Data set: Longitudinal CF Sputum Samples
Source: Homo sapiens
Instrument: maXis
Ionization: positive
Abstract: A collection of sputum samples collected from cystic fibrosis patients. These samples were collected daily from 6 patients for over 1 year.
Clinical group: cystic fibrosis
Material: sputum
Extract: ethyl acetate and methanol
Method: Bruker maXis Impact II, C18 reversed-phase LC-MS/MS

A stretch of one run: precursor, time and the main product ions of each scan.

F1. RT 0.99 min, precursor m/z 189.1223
86.092	100
110.068	3
132.098	30
133.101	4
143.115	30

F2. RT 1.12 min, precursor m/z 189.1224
86.092	100
87.094	3
112.987	2
132.099	60
143.116	15
157.130	2
189.122	8

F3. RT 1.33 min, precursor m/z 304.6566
83.055	8
84.040	43
84.077	46
88.033	9
89.066	15
110.067	52
120.077	100
129.099	20
130.064	9
130.083	35
147.111	34
148.112	9
166.048	7
181.056	17
190.092	7
198.085	9
215.139	13
221.104	17
227.064	12
235.106	26
267.107	8
294.181	20

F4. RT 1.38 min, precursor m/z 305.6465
70.060	21
83.057	8
84.040	62
102.051	14
110.067	100
111.073	9
120.078	8
147.112	5
166.057	13
169.131	11
170.132	5
176.078	20
177.080	5
194.091	7
195.077	7
215.139	22
216.144	5
221.101	32
239.117	10
249.100	17
250.085	9
267.109	19

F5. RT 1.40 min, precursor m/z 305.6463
70.060	24
72.075	9
84.040	51
86.091	4
93.040	4
102.050	10
110.068	100
111.066	5
166.058	8
167.080	5
169.132	12
176.079	15
194.091	7
204.077	8
215.139	27
221.102	30
222.104	7
235.116	5
239.112	10
249.099	16
250.085	9
267.109	13

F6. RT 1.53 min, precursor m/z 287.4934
70.060	100
72.075	16
74.055	12
84.039	24
84.077	56
86.092	26
102.052	12
110.067	18
112.083	20
126.064	32
129.063	14
129.099	86
130.084	14
136.072	20
147.109	12
152.055	18
157.098	13
173.091	19
215.138	10
240.133	23
269.125	13
279.146	14

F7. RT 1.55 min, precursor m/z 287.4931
70.060	86
72.076	9
84.041	20
84.076	83
86.091	13
95.057	13
102.049	12
110.067	17
112.081	17
126.062	16
129.099	100
130.081	12
136.071	12
147.108	12
151.084	12
152.055	13
156.076	12
173.088	12
199.107	14
240.133	16
268.178	12
269.126	14

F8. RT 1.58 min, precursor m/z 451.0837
112.046	9
126.010	8
182.036	2
209.047	3
211.065	7
255.055	100
256.057	7
270.066	11
331.076	2
356.102	11

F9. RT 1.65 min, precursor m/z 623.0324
331.957	9
393.972	23
413.974	14
415.974	23
455.996	12
475.989	18
477.992	53
478.992	10
495.997	9
540.005	100
558.018	42
623.034	68

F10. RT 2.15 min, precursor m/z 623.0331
269.936	19
331.958	23
352.948	13
373.963	13
391.975	18
393.971	17
415.971	22
455.990	19
457.982	14
475.992	25
477.990	48
540.007	100
541.011	19
558.014	33
602.025	11
623.035	93

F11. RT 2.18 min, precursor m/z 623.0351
331.954	12
333.955	15
351.953	14
393.966	11
413.969	11
415.986	15
455.989	19
475.994	15
477.990	61
540.004	92
541.013	11
558.013	22
623.033	100

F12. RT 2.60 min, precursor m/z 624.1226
81.028	5
112.049	5
136.058	10
216.087	6
305.055	3
329.963	2
331.952	3
393.977	5
415.971	3
475.998	4
477.993	5
540.008	11
558.009	5
559.017	2
622.029	100

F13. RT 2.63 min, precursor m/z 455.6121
81.028	3
84.075	3
110.073	4
112.046	2
126.009	3
129.098	3
136.055	2
152.056	14
161.062	3
182.034	3
209.045	3
211.066	8
216.089	3
255.055	100
256.055	15
257.051	5
270.068	14
356.103	7

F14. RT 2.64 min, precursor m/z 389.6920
70.059	29
71.064	7
84.040	9
86.093	13
102.051	16
110.067	100
129.063	7
194.094	6
199.106	13
215.137	41
221.106	17
227.101	20
231.094	6
235.127	6
239.113	10
241.081	6
249.097	7
267.106	7
354.172	7
356.147	12
357.149	6
378.142	8

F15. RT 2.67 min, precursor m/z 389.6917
70.060	23
102.051	9
110.068	100
111.068	7
112.047	7
136.060	10
152.053	7
156.076	7
162.102	8
199.105	25
215.139	51
221.104	12
227.103	21
231.098	9
233.108	8
235.118	6
239.112	11
249.101	7
267.111	16
354.173	8
356.147	9
378.142	9

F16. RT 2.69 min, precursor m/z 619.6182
81.030	25
112.046	59
129.103	9
136.059	100
137.063	13
152.055	16
192.076	11
216.089	40
217.080	7
227.926	8
255.056	18
289.943	8
311.945	8
332.076	7
393.972	16
413.970	7
415.976	8
455.984	18
475.992	24
477.984	17
540.009	32
558.019	16

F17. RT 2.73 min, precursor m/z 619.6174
81.028	19
86.092	13
112.049	45
129.102	12
136.060	100
152.056	35
216.086	46
342.125	14
351.963	23
373.964	17
393.970	12
413.973	35
455.982	15
475.993	13
477.987	23
540.005	94
541.022	14
558.017	44

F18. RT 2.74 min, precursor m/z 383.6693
84.076	62
86.092	25
88.035	40
110.065	16
129.100	100
130.086	10
130.102	12
132.100	14
136.072	20
143.046	10
171.072	16
185.053	17
187.114	10
191.044	11
203.063	15
240.133	39
258.144	9
260.198	25
263.068	11
268.131	10
341.182	9
371.232	12

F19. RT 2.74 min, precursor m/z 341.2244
70.058	12
83.055	7
84.077	8
86.094	8
102.048	6
110.068	100
111.071	9
112.084	9
113.068	6
120.077	7
132.097	7
136.073	12
175.141	7
193.116	6
212.142	10
236.174	11
263.179	7
272.135	9
274.214	9
280.164	21
297.189	9
309.145	10

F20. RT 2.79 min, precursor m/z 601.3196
81.028	11
86.092	19
112.046	38
129.099	41
136.060	67
152.056	29
195.117	10
215.140	10
216.086	27
222.126	15
240.133	55
241.136	12
286.139	14
341.178	10
351.166	42
352.171	16
369.178	100
370.183	25
454.268	23
455.268	10
482.263	30
601.320	19

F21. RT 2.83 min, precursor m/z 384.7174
70.060	38
84.040	22
84.076	30
86.092	10
102.051	39
110.066	11
129.098	27
130.083	11
136.072	11
147.111	22
155.079	46
173.090	28
183.074	10
183.148	38
211.143	33
226.157	10
228.133	8
244.166	100
245.167	8
325.188	18
341.184	7
358.207	19

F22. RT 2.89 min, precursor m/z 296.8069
70.060	24
84.037	9
84.077	30
86.093	12
91.049	16
110.067	48
112.083	23
115.083	13
119.048	9
123.043	9
129.100	32
130.065	14
132.078	25
136.073	100
137.076	10
159.089	14
165.052	7
167.091	7
170.059	22
197.101	9
286.177	11
287.185	11

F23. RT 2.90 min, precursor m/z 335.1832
72.075	17
74.056	10
102.051	14
110.067	8
120.063	18
124.084	36
147.111	8
180.075	9
181.108	8
190.096	9
208.109	8
209.103	13
235.119	31
237.097	12
253.128	13
263.114	30
264.099	23
281.124	100
282.128	14
292.142	12
294.192	7
320.136	15

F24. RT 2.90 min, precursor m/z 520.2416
70.060	11
84.040	8
84.075	27
86.092	13
110.067	5
120.078	100
121.080	15
129.063	6
129.100	49
130.084	34
136.059	9
147.111	52
197.128	8
199.068	7
215.139	7
217.119	17
231.098	8
243.138	6
276.171	10
294.182	42
295.187	14
520.241	51

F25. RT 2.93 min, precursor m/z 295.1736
70.060	25
74.054	13
84.042	13
84.077	32
86.092	33
101.066	15
104.049	11
110.068	11
112.084	6
120.079	7
129.099	16
130.083	25
142.121	11
147.109	45
156.074	10
169.133	17
187.143	58
188.145	7
217.140	6
226.155	14
244.165	100
245.168	8

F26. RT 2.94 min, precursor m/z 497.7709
84.039	12
84.077	31
86.093	11
102.051	10
110.065	14
111.089	7
129.100	100
139.084	9
155.081	7
195.111	13
197.128	16
205.094	8
213.087	8
222.124	14
223.106	8
240.135	44
243.133	34
261.147	8
286.143	18
351.166	16
369.177	35
387.191	8

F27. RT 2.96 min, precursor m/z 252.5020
70.060	19
74.054	7
86.093	32
112.084	17
115.083	10
116.068	13
120.079	7
129.099	9
130.094	8
138.065	17
140.077	7
158.092	16
164.069	10
175.117	73
185.106	8
195.115	6
199.109	11
214.131	7
223.118	22
225.168	7
241.129	100
242.130	10

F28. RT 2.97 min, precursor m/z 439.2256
70.060	30
72.076	32
110.067	100
111.071	15
143.115	38
162.101	19
171.113	14
199.105	31
203.101	13
215.138	86
221.105	26
227.102	42
235.120	20
239.113	15
244.166	12
267.110	29
334.187	11
354.171	35
356.146	40
378.140	15
396.147	23
424.147	20

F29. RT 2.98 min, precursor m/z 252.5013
70.060	30
74.055	10
86.092	40
112.083	20
113.066	8
116.066	10
129.099	8
130.094	12
138.064	21
140.079	11
155.079	14
157.107	8
158.092	8
164.070	9
165.075	6
175.116	77
185.103	13
197.105	8
199.103	10
223.119	24
241.130	100
242.131	12

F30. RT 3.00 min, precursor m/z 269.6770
70.061	16
71.064	4
72.075	5
83.054	10
84.077	4
86.093	18
93.040	6
110.067	100
111.073	10
112.083	30
113.068	6
120.078	7
129.097	4
156.094	4
157.106	5
175.118	10
183.151	5
213.133	18
218.091	4
225.172	12
235.116	5
252.149	4
